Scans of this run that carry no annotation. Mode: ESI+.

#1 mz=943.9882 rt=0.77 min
strong (>30%): 943.997
medium (5-30%): 146.053 153.062 203.059 265.748 361.348 365.114 673.612 725.695 742.503 804.317 809.575 848.640

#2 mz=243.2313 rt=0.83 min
strong (>30%): 111.078 124.041 193.091 197.130 205.206 222.916 223.198 226.912 243.233
medium (5-30%): 92.915 178.168 199.156 227.092

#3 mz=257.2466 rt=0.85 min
strong (>30%): 121.108 139.109 171.133 215.926 219.211 229.221 237.221 252.944 255.117 255.142 257.247
medium (5-30%): 157.112 161.043 191.190 204.172 214.924 228.089 235.052 238.236 242.017

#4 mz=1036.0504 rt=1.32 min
strong (>30%): 120.013 943.990
medium (5-30%): 115.029 315.214 323.222 637.229 692.588 750.862 751.752 764.955 773.245 834.454 929.027 944.964 977.563 1016.157

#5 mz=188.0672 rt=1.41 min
strong (>30%): 110.976 116.933 117.058 127.058 142.076 142.095 143.074 144.073 146.059 153.950 169.082
medium (5-30%): 169.147

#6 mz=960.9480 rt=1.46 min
strong (>30%): 350.291 488.161 599.953 681.688 727.830 733.306 765.906 789.148 830.749 898.142 925.014 944.003 949.343 958.016
medium (5-30%): 99.924

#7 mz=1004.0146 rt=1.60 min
strong (>30%): 435.111 609.016 661.056 689.140 891.700 943.996 944.991 946.012
medium (5-30%): 120.133 295.193 341.228 353.925 420.085 470.929 633.061 698.093 771.840 836.979 898.214 973.031

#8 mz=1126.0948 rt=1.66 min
strong (>30%): 160.075 188.066 205.099 502.664 570.024
medium (5-30%): 133.986 146.064 269.753 366.012 388.822 445.043 455.878 599.427 786.511 798.817 859.300 890.369 921.953 921.991 930.932 941.772 1091.834 1124.230
weak (<5%): 518.163

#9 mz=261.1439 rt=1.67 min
strong (>30%): 132.096 142.059 204.113 214.011 244.105
medium (5-30%): 213.258

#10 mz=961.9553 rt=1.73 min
strong (>30%): 959.966
medium (5-30%): 187.062 226.963 512.831 613.928 627.335 631.494 678.268 683.904 692.839 716.667 815.668 866.075 893.823

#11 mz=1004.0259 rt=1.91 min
strong (>30%): 943.995
medium (5-30%): 298.021 339.231 409.111 578.734 585.014 604.237 723.102 854.692 928.147 938.179 941.352 944.994 945.050 945.858 949.816 950.368 951.012 993.263
weak (<5%): 726.505

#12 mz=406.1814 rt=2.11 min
strong (>30%): 101.942 110.073 211.103 301.031 301.133 303.186 373.379 398.163 399.161
medium (5-30%): 149.046 154.024 195.068 219.137 246.137 246.181 302.165 307.146 321.039 321.846 339.231 347.103 388.155

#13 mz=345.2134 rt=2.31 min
strong (>30%): 118.886 130.859 139.960 163.086 185.083 187.144 211.081 215.029 220.938 227.170 237.104 262.200 268.069 275.108 279.107 280.738 285.184 299.193 301.141 311.164 316.180 319.138 329.175 343.106
medium (5-30%): 332.182

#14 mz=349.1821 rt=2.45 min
strong (>30%): 349.184
medium (5-30%): 95.055 110.036 152.045 153.059 154.061 170.054 178.937 182.087 185.079 193.935 198.149 202.119 211.081 214.128 225.087 233.015 246.037 249.854 252.169 256.135 259.090 303.041 328.168 329.146 333.119 345.207 347.181
weak (<5%): 161.094

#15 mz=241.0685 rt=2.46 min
strong (>30%): 241.068
medium (5-30%): 79.016 107.087 120.981 124.072 129.094 132.101 133.107 139.149 140.078 154.952 157.050 158.966 159.066 161.038 169.085 169.149 178.977 181.050 181.111 182.055 182.087 188.891 193.093 194.154 197.126 198.981 201.776 205.203 224.210 227.101 239.085 239.131

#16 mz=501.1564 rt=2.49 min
strong (>30%): 501.158
medium (5-30%): 130.066 139.065 163.824 190.857 194.115 253.786 261.176 270.175 270.702 271.099 282.161 283.151 320.166 324.243 342.108 370.106 386.315 387.246 407.201 409.728 426.157 437.227 455.118 455.942 456.006 458.986 479.677 485.759 486.536 486.883 487.015 493.285 498.181 499.266

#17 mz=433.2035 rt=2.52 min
strong (>30%): 119.989 176.081 231.159 239.171 284.123 334.210 344.693 366.020 395.088 431.172 431.321 431.358 433.207
medium (5-30%): 110.076 110.099 147.070 166.094 176.105 238.116 256.129 277.182 303.139 312.901 315.165 334.148 338.125 338.195 352.145 368.091 372.019 384.662 414.212 416.264 417.259 431.250

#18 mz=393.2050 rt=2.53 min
strong (>30%): 393.207
medium (5-30%): 74.977 109.099 123.028 150.908 173.076 185.169 194.085 197.088 207.089 216.095 233.121 235.137 241.077 244.040 259.055 260.107 261.080 265.073 276.136 277.152 297.176 300.237 307.105 311.164 327.228 329.182 340.237 347.040 361.200 363.724 391.172
weak (<5%): 113.135 263.142

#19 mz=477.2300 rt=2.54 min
strong (>30%): 477.230
medium (5-30%): 120.083 139.824 159.089 206.975 215.131 243.130 245.114 260.094 295.196 298.196 318.662 319.138 320.134 326.163 351.011 355.016 383.032 383.862 390.091 393.195 394.226 425.093 426.773 435.210 441.235 449.134 454.049 458.764 459.988 461.689 469.708 474.163 475.243 475.544

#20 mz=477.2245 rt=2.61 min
strong (>30%): 174.017 189.079 195.037 209.188 210.035 226.026 245.123 252.805 262.175 281.186 285.174 288.133 289.788 290.170 342.159 377.018 377.196 377.227 409.655 443.022 448.245 459.289 462.181 475.184

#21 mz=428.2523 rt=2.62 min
strong (>30%): 121.060 133.082 230.168 231.075 271.069 426.058 426.207 426.703
medium (5-30%): 99.045 107.087 129.076 177.070 190.115 203.144 216.122 241.061 275.042 276.079 290.079 293.206 309.096 323.229 324.702 330.342 346.125 353.166 369.199 370.132 370.240 372.199 388.980 393.720 415.257 425.303 425.746 426.295

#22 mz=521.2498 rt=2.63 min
strong (>30%): 215.125 220.060 226.109 238.079 241.058 246.037 250.912 265.144 269.162 270.123 280.132 283.151 293.888 301.148 302.147 303.037 304.129 307.115 307.150 323.074 333.239 350.142 350.168 363.006 390.225 393.779 445.925 447.916 451.486 468.918 485.706 498.498 510.239 511.755 519.143 519.193

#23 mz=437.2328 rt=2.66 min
strong (>30%): 426.210 437.239
medium (5-30%): 120.087 173.117 219.063 219.084 221.077 221.124 233.167 241.064 242.156 276.244 310.967 319.693 325.211 335.167 342.181 347.165 360.822 375.319 397.147 402.715 412.265 417.275 417.853 420.934 420.983 434.206 435.181

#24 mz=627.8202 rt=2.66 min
strong (>30%): 627.814
medium (5-30%): 215.102 216.130 231.026 238.134 253.092 263.058 265.190 274.026 289.134 320.009 325.236 339.205 347.262 352.156 356.145 367.651 369.087 371.140 395.099 409.188 410.189 413.118 414.114 462.245 517.783 526.291 526.711 539.005 543.687 544.750 575.783 618.641 622.677 624.263 624.800

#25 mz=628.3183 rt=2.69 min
strong (>30%): 118.945 141.097 198.112 217.086 288.217 305.189 307.205 343.766 370.979 408.246 413.248 432.039 462.852 497.009 506.841 510.706 540.638 543.306 579.189 579.308 618.790 625.357 625.760 625.910 626.208 628.311
medium (5-30%): 128.173 553.664 553.907 569.245 593.613

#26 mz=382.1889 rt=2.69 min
strong (>30%): 382.192
medium (5-30%): 79.992 124.967 206.125 210.116 212.091 223.088 251.127 255.151 261.144 271.105 271.160 293.178 301.172 313.175 331.207 341.254 361.260 367.701 373.202 379.720

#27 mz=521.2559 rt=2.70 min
strong (>30%): 521.255
medium (5-30%): 111.030 149.090 187.065 204.147 211.063 220.054 241.070 249.162 251.114 295.138 301.212 307.223 326.817 330.863 372.229 385.970 389.101 413.349 414.243 436.960 439.531 440.232 453.065 457.009 462.698 463.268 464.695 467.269 489.420 489.662 496.308 505.341 512.791 518.268 519.233

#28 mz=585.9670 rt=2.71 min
strong (>30%): 298.137 369.139 477.225 518.952 532.562 533.525 560.621 579.634 579.954 580.295 585.966
medium (5-30%): 187.117 232.086 244.115 245.139 284.150 303.189 307.118 323.150 327.137 331.921 343.235 365.146 367.216 380.069 463.255 494.071 514.712 531.206 532.312 537.057 543.316 569.976 582.316 583.190

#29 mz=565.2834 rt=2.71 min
strong (>30%): 565.286
medium (5-30%): 151.101 199.074 204.095 217.109 241.061 241.126 242.782 246.124 272.131 274.135 279.170 312.685 314.268 315.076 325.211 338.117 341.199 349.126 350.969 351.122 369.049 378.027 385.908 422.949 461.210 492.299 496.321 509.263 514.446 526.309 541.392 547.317 561.328 562.253 563.292

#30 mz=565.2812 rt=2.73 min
strong (>30%): 565.284
medium (5-30%): 152.116 196.036 200.918 204.152 241.071 270.241 295.860 299.176 304.953 307.097 345.218 360.168 362.215 364.195 370.680 374.225 408.093 433.228 450.759 475.206 496.566 499.213 505.869 513.260 524.681 538.137 546.248 563.225 563.284
weak (<5%): 550.648

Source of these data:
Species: Homo sapiens
MS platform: maXis
Preparation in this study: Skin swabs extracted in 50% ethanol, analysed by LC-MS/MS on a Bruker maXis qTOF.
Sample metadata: time: day 6; material: facial skin swab
Study: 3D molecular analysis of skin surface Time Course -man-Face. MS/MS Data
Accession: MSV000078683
